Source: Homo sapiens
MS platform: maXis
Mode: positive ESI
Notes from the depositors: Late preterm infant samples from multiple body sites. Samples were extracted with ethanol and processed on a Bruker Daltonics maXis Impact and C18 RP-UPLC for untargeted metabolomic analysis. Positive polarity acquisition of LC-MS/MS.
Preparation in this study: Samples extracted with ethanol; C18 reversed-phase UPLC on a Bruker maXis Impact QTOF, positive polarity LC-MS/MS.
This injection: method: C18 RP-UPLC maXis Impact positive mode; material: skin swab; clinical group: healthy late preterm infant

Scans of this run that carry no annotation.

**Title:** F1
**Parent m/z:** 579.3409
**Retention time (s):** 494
	134.986 = 12
	145.008 = 28
	152.999 = 63
	162.982 = 79
	180.993 = 475
	181.997 = 27
	191.014 = 28
	199.003 = 92
	207.005 = 15
	216.993 = 72
	219.010 = 79
	220.013 = 13
	235.005 = 374
	236.008 = 23
	237.058 = 84
	238.059 = 12
	244.990 = 174
	245.990 = 19
	263.001 = 1000
	264.002 = 76
	265.006 = 27
	275.074 = 25
	281.011 = 32
	291.070 = 40
	293.120 = 28
	319.064 = 141
	320.067 = 19
	337.074 = 29
	347.131 = 15
	375.127 = 48
	393.140 = 46
	394.146 = 17
	449.203 = 64
	450.209 = 22
	505.268 = 15
	523.274 = 13

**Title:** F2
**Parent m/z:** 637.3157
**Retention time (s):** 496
	147.120 = 59
	148.123 = 11
	189.168 = 10
	227.051 = 14
	239.053 = 33
	295.115 = 11
	325.205 = 15
	337.030 = 238
	337.112 = 10
	338.028 = 20
	355.044 = 15
	393.094 = 286
	394.098 = 71
	395.095 = 12
	411.103 = 12
	449.153 = 14
	469.125 = 58
	470.136 = 13
	525.189 = 278
	526.192 = 83
	581.254 = 1000
	582.257 = 322
	583.258 = 58
	637.316 = 469

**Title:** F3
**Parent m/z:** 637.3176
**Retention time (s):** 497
	147.119 = 88
	148.122 = 16
	189.166 = 18
	239.052 = 39
	283.113 = 13
	295.119 = 17
	337.030 = 266
	337.110 = 14
	338.034 = 33
	339.037 = 11
	393.094 = 403
	394.100 = 70
	395.102 = 18
	449.157 = 16
	469.129 = 62
	470.129 = 16
	525.190 = 351
	526.194 = 94
	527.196 = 21
	581.254 = 1000
	582.257 = 287
	583.259 = 63
	637.318 = 374

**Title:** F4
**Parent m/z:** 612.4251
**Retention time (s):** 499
	259.046 = 23
	337.110 = 42
	609.928 = 26
	612.425 = 1000

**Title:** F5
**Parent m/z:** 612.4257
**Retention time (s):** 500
	179.073 = 18
	259.036 = 17
	283.272 = 29
	609.353 = 16
	609.419 = 34
	612.424 = 1000

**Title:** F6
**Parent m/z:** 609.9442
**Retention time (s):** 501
	607.459 = 1000

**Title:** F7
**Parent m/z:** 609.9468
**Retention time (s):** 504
	337.110 = 1000
	606.908 = 950
	607.900 = 639

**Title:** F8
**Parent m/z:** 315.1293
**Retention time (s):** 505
	105.036 = 347
	106.039 = 39
	149.062 = 1000
	150.065 = 101

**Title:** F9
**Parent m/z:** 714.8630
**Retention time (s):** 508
	133.087 = 63
	175.142 = 50
	337.107 = 62
	438.302 = 50
	711.441 = 54
	712.453 = 60
	714.865 = 1000

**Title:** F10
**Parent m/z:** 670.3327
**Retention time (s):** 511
	147.049 = 81
	337.113 = 66
	667.423 = 113
	668.432 = 50
	670.332 = 1000

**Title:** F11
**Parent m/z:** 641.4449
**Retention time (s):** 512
	325.203 = 50
	337.111 = 48
	638.409 = 24
	639.384 = 19
	639.466 = 21
	641.445 = 1000

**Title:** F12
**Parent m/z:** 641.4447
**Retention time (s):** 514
	117.092 = 25
	325.205 = 14
	337.107 = 19
	639.393 = 12
	641.444 = 1000

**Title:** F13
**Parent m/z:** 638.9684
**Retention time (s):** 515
	157.109 = 524
	186.130 = 524
	313.203 = 903
	325.207 = 986
	331.217 = 579
	505.338 = 1000
	637.375 = 634
	637.419 = 552

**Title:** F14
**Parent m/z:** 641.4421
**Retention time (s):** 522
	325.202 = 93
	337.117 = 98
	638.434 = 63
	639.384 = 87
	641.445 = 1000

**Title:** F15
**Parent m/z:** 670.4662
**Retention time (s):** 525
	337.110 = 16
	667.415 = 41
	668.414 = 25
	670.464 = 1000

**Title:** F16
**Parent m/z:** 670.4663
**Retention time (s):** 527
	157.104 = 9
	175.132 = 10
	337.104 = 12
	389.252 = 11
	447.307 = 11
	621.434 = 11
	667.409 = 23
	668.405 = 9
	670.465 = 1000

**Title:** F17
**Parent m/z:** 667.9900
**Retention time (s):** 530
	337.104 = 915
	389.259 = 1000
	505.350 = 808
	665.451 = 872

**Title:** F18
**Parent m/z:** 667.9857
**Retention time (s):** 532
	447.292 = 1000

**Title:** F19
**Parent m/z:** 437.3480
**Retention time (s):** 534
	109.104 = 86
	135.120 = 201
	159.117 = 75
	189.166 = 163
	191.181 = 102
	233.194 = 128
	235.170 = 135
	287.244 = 136
	405.363 = 78
	437.346 = 1000

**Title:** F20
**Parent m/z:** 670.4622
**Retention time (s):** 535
	667.405 = 118
	668.417 = 54
	668.454 = 72
	668.953 = 53
	670.464 = 1000

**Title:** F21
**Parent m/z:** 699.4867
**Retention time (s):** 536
	117.093 = 36
	175.137 = 17
	337.107 = 36
	389.260 = 18
	563.394 = 19
	699.484 = 1000

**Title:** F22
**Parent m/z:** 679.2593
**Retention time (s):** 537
	99.082 = 14
	108.088 = 22
	115.078 = 22
	117.093 = 66
	175.137 = 35
	337.043 = 22
	337.110 = 449
	338.111 = 135
	339.114 = 16
	365.141 = 1000
	366.145 = 260
	367.146 = 40
	677.420 = 37

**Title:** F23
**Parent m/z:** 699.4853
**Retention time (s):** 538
	117.095 = 18
	175.135 = 29
	337.111 = 17
	384.327 = 10
	389.257 = 9
	447.291 = 10
	505.344 = 16
	563.383 = 18
	621.417 = 9
	699.485 = 1000

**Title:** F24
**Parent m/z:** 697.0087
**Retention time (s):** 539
	117.082 = 631
	186.124 = 669
	233.178 = 815
	313.189 = 608
	337.112 = 869
	389.259 = 1000
	447.291 = 677

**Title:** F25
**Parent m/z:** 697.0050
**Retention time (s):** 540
	117.092 = 639
	157.106 = 431
	337.111 = 832
	389.255 = 510
	447.294 = 1000
	505.343 = 525
	621.422 = 456
	679.470 = 465
	693.455 = 411

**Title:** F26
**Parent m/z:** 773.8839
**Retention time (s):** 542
	133.087 = 32
	184.075 = 34
	337.108 = 33
	700.488 = 30
	773.881 = 1000

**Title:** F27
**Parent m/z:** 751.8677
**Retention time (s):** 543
	133.089 = 41
	337.115 = 50
	748.565 = 37
	751.864 = 1000

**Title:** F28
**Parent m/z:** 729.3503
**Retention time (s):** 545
	89.066 = 35
	133.087 = 29
	175.137 = 36
	207.096 = 27
	337.114 = 28
	725.504 = 76
	725.833 = 363
	726.177 = 281
	726.513 = 134
	726.841 = 60
	729.353 = 1000

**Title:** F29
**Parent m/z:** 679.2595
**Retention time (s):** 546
	99.083 = 20
	100.114 = 21
	108.088 = 30
	115.076 = 20
	117.093 = 65
	175.135 = 48
	337.108 = 533
	338.111 = 123
	339.110 = 22
	364.364 = 48
	365.049 = 19
	365.140 = 1000
	366.143 = 275
	367.146 = 42
	381.389 = 296
	382.393 = 79
	645.634 = 315
	646.645 = 59
	663.648 = 24
	677.380 = 16
	677.460 = 89

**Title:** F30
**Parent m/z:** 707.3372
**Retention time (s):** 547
	108.086 = 109
	115.079 = 52
	117.092 = 108
	133.088 = 70
	157.124 = 108
	166.130 = 50
	175.133 = 82
	233.182 = 48
	261.140 = 40
	291.223 = 49
	337.110 = 74
	365.141 = 605
	366.145 = 119
	703.637 = 58
	704.655 = 42
	707.339 = 1000

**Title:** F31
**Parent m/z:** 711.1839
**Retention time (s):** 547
	99.082 = 58
	108.091 = 52
	115.077 = 75
	117.094 = 134
	137.107 = 57
	157.105 = 52
	157.124 = 56
	166.128 = 60
	175.132 = 64
	186.128 = 83
	337.109 = 186
	365.139 = 259
	366.143 = 183
	447.295 = 53
	505.350 = 64
	621.422 = 51
	707.340 = 147
	707.486 = 49
	707.839 = 1000
	708.338 = 876
	708.489 = 73
	708.842 = 664
	709.334 = 224

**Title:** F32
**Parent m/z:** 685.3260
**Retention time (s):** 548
	115.075 = 124
	147.054 = 62
	364.362 = 40
	381.386 = 249
	382.395 = 113
	645.638 = 96
	646.645 = 220
	647.645 = 66
	661.446 = 41
	685.324 = 1000

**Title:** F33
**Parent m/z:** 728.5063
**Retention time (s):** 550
	157.105 = 19
	175.137 = 13
	337.113 = 8
	389.258 = 8
	447.293 = 16
	505.336 = 17
	563.381 = 17
	619.396 = 9
	621.426 = 12
	725.505 = 141
	725.839 = 152
	726.175 = 103
	726.506 = 48
	726.840 = 24
	728.506 = 1000

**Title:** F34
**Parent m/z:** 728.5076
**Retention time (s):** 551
	117.092 = 14
	157.109 = 6
	175.136 = 12
	244.176 = 5
	389.254 = 14
	445.288 = 6
	447.298 = 8
	448.312 = 8
	505.339 = 14
	563.375 = 12
	621.425 = 7
	622.435 = 11
	679.468 = 9
	724.969 = 6
	725.505 = 79
	725.840 = 96
	726.172 = 65
	726.509 = 30
	726.844 = 10
	728.505 = 1000

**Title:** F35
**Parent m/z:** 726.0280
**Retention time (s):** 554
	115.074 = 150
	117.092 = 476
	157.107 = 164
	175.138 = 360
	186.128 = 355
	206.144 = 154
	273.177 = 173
	331.211 = 270
	337.109 = 1000
	387.242 = 197
	389.249 = 303
	447.298 = 287
	503.331 = 166
	505.345 = 358
	563.391 = 466
	621.425 = 297
	679.468 = 333
	680.477 = 187
	723.412 = 241
	723.609 = 227
	724.450 = 179

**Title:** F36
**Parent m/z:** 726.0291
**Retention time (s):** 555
	117.094 = 986
	157.106 = 629
	157.125 = 443
	175.136 = 600
	233.179 = 471
	331.211 = 410
	337.111 = 1000
	389.258 = 462
	445.282 = 438
	447.296 = 686
	505.344 = 505
	525.852 = 371
	561.359 = 371
	563.383 = 652
	621.421 = 491
	679.468 = 429
	683.252 = 452
	684.246 = 476

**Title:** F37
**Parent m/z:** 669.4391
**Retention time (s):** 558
	87.048 = 67
	646.929 = 77
	647.438 = 54
	666.219 = 85
	667.409 = 180
	669.436 = 1000

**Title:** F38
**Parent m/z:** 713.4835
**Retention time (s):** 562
	87.044 = 48
	115.076 = 106
	117.090 = 106
	137.111 = 56
	157.118 = 52
	175.134 = 77
	186.120 = 40
	233.175 = 76
	331.216 = 45
	337.108 = 77
	365.137 = 44
	389.257 = 81
	447.298 = 51
	467.312 = 56
	505.339 = 39
	545.379 = 39
	563.382 = 60
	564.400 = 36
	621.427 = 53
	679.472 = 36
	690.477 = 41
	711.441 = 75
	713.479 = 1000

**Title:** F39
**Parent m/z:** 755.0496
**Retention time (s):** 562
	175.133 = 492
	186.127 = 1000
	331.214 = 316
	337.110 = 708
	389.260 = 528
	447.300 = 884
	448.300 = 324
	505.337 = 1000
	679.472 = 396
	737.516 = 500

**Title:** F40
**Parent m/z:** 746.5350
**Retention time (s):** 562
	99.081 = 161
	115.077 = 209
	117.092 = 800
	157.107 = 308
	175.136 = 443
	186.125 = 265
	215.157 = 97
	233.177 = 309
	255.162 = 105
	291.224 = 109
	313.200 = 244
	329.200 = 99
	331.216 = 229
	371.244 = 159
	389.257 = 914
	390.260 = 110
	429.289 = 120
	445.282 = 120
	447.298 = 1000
	448.303 = 267
	503.329 = 152
	505.339 = 637
	506.343 = 257
	561.364 = 160
	563.385 = 758
	564.388 = 215
	603.411 = 100
	619.412 = 104
	621.421 = 640
	622.421 = 171
	679.467 = 427
	680.466 = 161
	735.487 = 123
	737.509 = 374
	738.507 = 200
	744.851 = 336
